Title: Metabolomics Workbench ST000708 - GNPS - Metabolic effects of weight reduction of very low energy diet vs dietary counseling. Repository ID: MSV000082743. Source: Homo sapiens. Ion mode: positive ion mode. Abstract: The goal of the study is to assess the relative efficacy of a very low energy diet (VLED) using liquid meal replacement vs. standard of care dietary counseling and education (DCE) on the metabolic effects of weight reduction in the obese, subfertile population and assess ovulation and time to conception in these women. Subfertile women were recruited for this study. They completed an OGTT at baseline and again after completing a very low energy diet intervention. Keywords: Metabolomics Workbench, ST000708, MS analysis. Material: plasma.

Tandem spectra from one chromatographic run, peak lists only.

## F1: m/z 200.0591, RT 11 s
m/z       Rel. Int.
54.9857   9.2
98.9718   100.0
139.9957  20.6
158.9891  5.6
159.0277  11.9

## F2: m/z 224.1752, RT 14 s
m/z       Rel. Int.
112.0506  26.1
137.0678  38.6
140.0742  9.7
140.0859  29.2
149.0272  85.5
150.0286  80.7
150.0497  10.1
164.1177  21.1
165.0466  42.3
165.1019  31.7
167.9972  21.4
182.0541  11.1
182.1296  100.0
189.1084  11.3
207.1501  23.7

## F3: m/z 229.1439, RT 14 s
m/z       Rel. Int.
55.0628   15.3
85.0405   100.0
129.9135  11.8
170.0938  13.5
183.1040  27.9
187.1107  42.4
187.1188  14.1
187.1487  56.5
187.9979  14.2
212.1662  45.1

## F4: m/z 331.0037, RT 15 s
m/z       Rel. Int.
80.9740   6.8
91.0530   12.5
92.0610   12.5
98.9851   86.2
100.9877  3.6
121.0281  3.9
149.0211  22.0
149.0426  5.8
150.0257  8.7
150.0354  6.3
174.9923  23.8
176.9879  37.6
176.9990  5.3
205.0881  8.5
206.0895  10.8
211.0606  3.4
228.8964  5.4
252.9928  33.3
254.9968  37.9
270.9062  6.5
312.9148  8.4
314.1479  38.5
331.0040  100.0

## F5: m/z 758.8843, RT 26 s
m/z       Rel. Int.
136.9397  12.3
178.8735  3.4
218.9453  21.6
218.9653  2.8
234.9157  6.8
292.8851  7.6
300.9425  39.2
308.8509  4.5
316.8382  3.4
316.9214  62.4
332.8964  8.1
332.9306  3.5
382.9562  18.1
398.9312  13.1
414.8915  7.8
464.9672  12.3
480.9278  68.0
496.9007  30.9
562.9168  13.6
562.9442  15.6
578.9038  87.4
594.8544  4.7
594.8777  26.6
594.9097  9.3
616.7545  9.5
628.7953  6.4
660.8219  13.9
660.8966  23.1
660.9282  19.3
676.7984  5.0
758.8876  100.0

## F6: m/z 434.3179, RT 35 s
m/z       Rel. Int.
59.0635   8.6
119.0861  26.3
120.0899  19.8
121.0921  5.0
135.0810  12.3
136.0840  8.8
137.0841  3.7
282.1480  4.5
283.1456  6.6
399.2074  3.4
417.2187  100.0
434.3135  84.6

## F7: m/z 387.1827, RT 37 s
m/z       Rel. Int.
105.0703  51.3
121.0646  5.7
175.0144  23.6
227.0453  2.2
231.0780  3.8
267.1230  2.6
275.0689  5.3
281.1007  2.2
331.1307  59.0
369.1725  1.8
387.1872  100.0

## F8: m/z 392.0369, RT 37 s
m/z       Rel. Int.
98.9731   7.6
114.1536  6.2
121.0273  10.6
149.0227  100.0
150.0266  49.0
167.0293  21.1
181.0630  7.8
224.9778  11.5
253.0008  3.1
255.2486  9.2
270.0607  15.8
271.9419  33.8
271.9508  6.3
271.9781  5.3
272.0032  9.5
308.1942  21.9
309.1964  10.1
310.2378  10.1
331.0401  15.1
332.0495  85.1
357.2633  10.9
374.2367  19.8
375.2395  18.6
376.2567  69.5

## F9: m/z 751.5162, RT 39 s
m/z       Rel. Int.
376.2602  100.0
437.1958  19.4
751.5064  39.6

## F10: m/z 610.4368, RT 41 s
m/z       Rel. Int.
86.0972   3.2
235.1801  100.0
355.0674  6.1

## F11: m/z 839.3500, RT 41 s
m/z       Rel. Int.
425.1425  15.4
453.1664  100.0
463.3665  4.1
464.3730  4.2
839.3508  24.4

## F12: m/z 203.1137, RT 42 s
m/z       Rel. Int.
60.0472   9.0
82.9977   100.0
101.0073  68.9
102.0973  12.9
111.0010  9.8
142.0388  8.3
143.0186  11.1
143.0545  78.3
157.0791  4.4
161.0788  8.8
161.0961  16.1
185.1119  3.1
203.1115  21.4

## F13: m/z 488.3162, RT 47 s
m/z       Rel. Int.
74.1020   5.9
102.1271  100.0
119.0844  11.8
175.0161  6.8
281.2512  11.4
331.1311  53.3
367.9781  6.5
367.9977  9.8
387.1779  14.5
387.2002  73.8
405.2412  6.9
417.3447  3.5
428.0014  67.1
428.0192  20.6
428.0425  34.1
428.2348  14.1
435.3412  24.9
453.3478  10.9
453.3673  7.3
453.3892  6.1
471.3259  19.8
471.3537  14.8
471.3760  18.5
488.3104  82.9

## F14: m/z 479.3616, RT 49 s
m/z       Rel. Int.
88.1130   17.2
123.1203  1.3
256.9645  1.0
306.1900  2.1
308.1975  0.5
358.9624  4.5
358.9940  4.0
365.1988  1.7
392.2683  4.2
401.1913  2.4
415.3360  4.3
419.2127  8.6
461.3103  1.9
461.3709  1.9
462.1868  3.2
462.2278  1.3
462.3249  2.6
477.8349  2.0
479.3575  100.0

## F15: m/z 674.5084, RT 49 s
m/z       Rel. Int.
59.0503   0.9
117.0906  2.9
175.1338  1.9
233.1703  2.7
291.2144  3.0
349.2644  3.3
407.3081  0.7
557.1588  3.4
570.8615  3.4
614.1802  21.0
616.1893  5.3
657.4794  23.5
674.4986  100.0

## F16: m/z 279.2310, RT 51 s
m/z       Rel. Int.
98.9757   100.0
149.0225  58.0
158.9965  37.3
159.0323  65.3
201.0474  35.4
205.0855  6.7
219.0538  18.2
219.0901  14.1
279.2314  7.9

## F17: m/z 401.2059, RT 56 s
m/z       Rel. Int.
59.0637   100.0
71.1011   6.3
88.1131   43.3
89.1174   30.7
119.0834  8.1
121.0995  6.1
187.0730  5.1
214.9539  5.5
239.1306  14.4
240.1280  8.6
256.9703  17.9
260.9553  12.0
279.0085  9.3
280.9250  33.8
280.9616  9.3
296.9433  5.3
296.9763  54.4
312.2149  9.9
318.1586  9.9
340.9849  10.3
341.0889  37.8
341.1148  24.0
348.2829  10.4
366.3054  3.6
366.3208  17.8

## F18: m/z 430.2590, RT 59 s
m/z       Rel. Int.
88.1134   100.0
395.2043  3.7
413.3517  3.8
430.2587  77.3

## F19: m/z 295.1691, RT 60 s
m/z       Rel. Int.
57.0784   14.6
58.0728   11.0
83.0829   13.2
84.0848   31.0
105.0698  81.7
131.0839  70.3
134.0371  5.6
139.1140  5.7
157.1039  6.1
161.1302  12.3
162.1045  12.3
181.0977  39.0
199.0376  6.8
204.1104  34.5
212.1429  28.2
217.1185  64.1
221.1157  71.8
225.1712  29.0
234.9036  100.0
235.1642  55.6
253.1419  30.8
253.1677  23.1
253.1981  30.8
277.2234  32.2

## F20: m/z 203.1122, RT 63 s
m/z       Rel. Int.
60.0454   8.8
82.9990   100.0
91.0564   8.1
101.0116  71.9
101.0247  19.9
101.9510  5.7
102.0918  36.8
102.9520  11.5
120.9427  3.1
143.0246  10.2
143.0551  97.2
143.0791  25.4
145.0607  3.4
161.0886  7.2
161.9640  7.2
203.1083  40.3

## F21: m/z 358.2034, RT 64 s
m/z       Rel. Int.
149.0215  4.3
152.0649  5.4
205.0794  3.8
256.9670  18.9
256.9833  3.1
265.0608  6.4
309.2027  7.0
313.1420  9.2
341.0922  100.0
358.2012  18.7

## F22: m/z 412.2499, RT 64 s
m/z       Rel. Int.
83.0897   10.2
87.0456   5.8
100.1124  67.7
117.0899  8.5
135.1150  2.9
147.0796  3.0
291.9724  4.2
310.1642  8.7
311.1854  13.1
313.2854  2.2
341.2823  2.3
351.2031  4.7
352.0143  18.6
352.0328  2.3
352.1295  9.3
352.1639  4.7
359.2872  32.2
359.3089  2.4
371.1609  16.7
377.3038  44.2
377.3509  4.8
395.2707  35.0
395.3015  14.8
395.3229  4.1
395.3844  8.2
412.2485  100.0

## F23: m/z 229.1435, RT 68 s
m/z       Rel. Int.
81.0758   35.7
85.0465   73.1
127.0886  43.1
128.0319  22.4
141.0952  23.5
159.1261  100.0
211.1336  28.8

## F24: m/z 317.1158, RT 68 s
m/z       Rel. Int.
95.0848   2.6
98.0997   2.0
98.9722   2.0
112.9235  2.2
133.1112  3.1
194.9251  2.8
196.9555  6.6
198.9569  8.0
212.1592  4.9
213.9722  4.0
234.1100  3.1
254.2051  5.4
256.9644  66.2
256.9939  9.0
257.1820  2.2
264.2249  3.3
282.2599  12.5
300.2188  7.4
300.2744  2.3
317.1193  100.0

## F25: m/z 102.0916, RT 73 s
m/z       Rel. Int.
60.0477   100.0
60.0845   12.2
102.0933  70.7

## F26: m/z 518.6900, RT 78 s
m/z       Rel. Int.
104.1069  58.0
184.0681  61.7
313.2715  80.5
455.1888  72.8
455.2196  97.0
458.9472  97.4
483.3852  100.0

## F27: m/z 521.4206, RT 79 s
m/z       Rel. Int.
86.0972   3.9
104.1069  19.0
105.1108  4.9
124.9990  6.3
184.0731  100.0
185.0755  28.5
338.2777  3.6
503.3351  55.2
519.6904  4.5

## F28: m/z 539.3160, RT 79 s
m/z       Rel. Int.
86.0953   4.2
104.1070  8.4
111.0465  1.7
121.0993  2.7
162.9460  1.1
184.0733  1.1
184.0867  1.1
240.0959  3.8
295.2724  2.1
319.1911  7.4
319.2743  2.2
391.3504  0.8
391.3668  3.2
455.1795  7.8
467.3916  1.8
479.2999  4.5
486.3555  3.6
486.3788  2.7
499.2045  1.8
502.3267  8.3
502.3567  1.9
503.4023  2.8
503.4183  7.9
504.4091  13.2
506.0919  2.8
509.7841  1.8
521.3857  1.9
521.4230  22.9
521.4431  4.7
522.4188  9.4
523.1750  1.9
539.3144  100.0

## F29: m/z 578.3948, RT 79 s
m/z       Rel. Int.
184.0718  10.5
502.3414  6.2
520.3408  100.0
578.3934  38.1

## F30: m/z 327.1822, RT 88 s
m/z       Rel. Int.
80.9747   6.0
98.9842   100.0
152.0609  8.3
153.0697  6.5
155.0797  6.3
168.0564  5.8
174.9922  48.1
215.0259  12.3
233.0377  7.2
251.0003  52.4
251.0518  11.0
267.1638  88.0
309.1896  4.7
309.2802  3.5
327.1868  25.5

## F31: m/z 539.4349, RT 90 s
m/z       Rel. Int.
223.1691  7.0
343.2608  3.3
375.3598  3.1
379.2920  7.1
389.3026  3.4
391.3600  17.5
392.3599  3.4
393.3697  5.2
405.3705  4.0
406.3697  3.6
467.3820  8.6
485.4008  9.3
503.4110  42.9
504.4136  14.9
521.4199  100.0
522.4233  21.3
539.4293  63.3

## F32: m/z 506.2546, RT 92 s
m/z       Rel. Int.
69.0361   3.9
105.0715  23.5
249.1096  29.2
249.1223  5.2
365.2896  15.4
369.1656  6.8
369.1987  3.6
383.1519  11.1
383.1636  5.6
383.9857  13.0
470.4037  4.1
488.4012  4.2
489.2305  100.0
506.2513  10.7

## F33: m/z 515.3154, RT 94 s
m/z       Rel. Int.
86.0933   1.2
104.1088  8.7
136.9331  0.8
162.9453  2.0
162.9607  0.7
181.0273  0.6
184.0721  1.6
192.9551  1.3
240.1028  0.7
240.1258  1.2
281.2424  0.9
281.2610  0.8
286.9265  0.6
295.1977  1.2
296.0597  0.8
313.2763  4.2
316.9550  0.8
321.1995  0.6
419.1963  2.3
419.2574  0.8
419.2847  1.1
431.1862  4.3
431.2155  0.7
455.1610  1.0
455.2348  0.7
456.2381  0.7
475.2126  1.7
478.2514  2.5
478.3322  15.6
485.7733  4.9
485.8102  0.8
515.3171  100.0

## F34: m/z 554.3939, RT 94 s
m/z       Rel. Int.
184.0730  10.3
478.3359  5.3
496.3408  100.0
554.3954  13.7

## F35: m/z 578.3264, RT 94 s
m/z       Rel. Int.
86.0960   0.6
104.1087  7.4
146.9769  0.8
221.0036  4.3
246.2335  0.5
313.2645  1.1
403.2156  2.6
415.2215  2.6
459.2564  5.5
462.2706  6.8
462.2932  4.1
478.3321  5.6
518.2854  4.0
518.3241  12.7
519.2800  1.5
520.3130  5.1
520.3398  3.3
520.3629  0.7
560.4673  1.1
578.3290  100.0

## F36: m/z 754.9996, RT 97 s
m/z       Rel. Int.
104.1080  6.2
184.0701  3.8
386.0491  1.8
459.2437  7.8
460.2488  2.0
478.3077  3.8
478.3409  6.7
496.3417  42.7
497.3478  2.9
515.3131  1.4
518.3225  41.6
519.3350  3.2
592.1465  3.0
642.3143  1.5
695.2682  1.6
754.9921  100.0

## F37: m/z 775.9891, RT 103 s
m/z       Rel. Int.
104.1094  6.9
184.0659  0.6
313.2695  1.5
485.2603  5.1
486.2694  2.3
515.3111  3.3
518.3351  7.1
522.3493  4.8
522.3758  5.7
528.3182  1.9
528.3416  4.8
528.8378  1.0
544.3200  1.5
544.3941  2.0
545.3113  2.0
613.1429  1.6
658.2001  2.1
658.2797  2.1
694.3381  1.7
716.2128  13.4
716.2430  1.1
716.2692  2.8
732.2609  1.7
773.5298  1.7
773.7407  1.7
775.9894  100.0

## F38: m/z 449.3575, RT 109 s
m/z       Rel. Int.
95.0821   4.6
163.1675  1.5
271.2333  7.7
319.2731  6.3
348.1955  4.4
385.3746  2.3
387.3388  6.9
389.2746  6.9
389.3534  8.1
395.3452  16.3
403.3564  21.2
413.3271  21.4
431.3540  47.1
449.3639  100.0

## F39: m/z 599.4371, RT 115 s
m/z       Rel. Int.
219.1714  3.1
319.1949  100.0
436.2415  4.5
436.2583  4.7
512.3574  4.3
526.2827  4.2
539.3627  5.6
581.2540  5.2

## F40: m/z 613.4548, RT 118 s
m/z       Rel. Int.
104.1079  10.1
185.1165  0.7
337.2382  0.7
357.1021  0.9
391.3487  0.8
392.3510  0.7
436.3462  2.5
478.3684  0.6
512.3771  0.9
524.4386  0.9
532.3427  0.7
540.3149  0.7
542.4562  0.7
551.3120  0.7
553.2990  1.5
553.3224  0.9
560.4810  6.6
578.4884  19.8
596.4944  9.5
613.4520  100.0
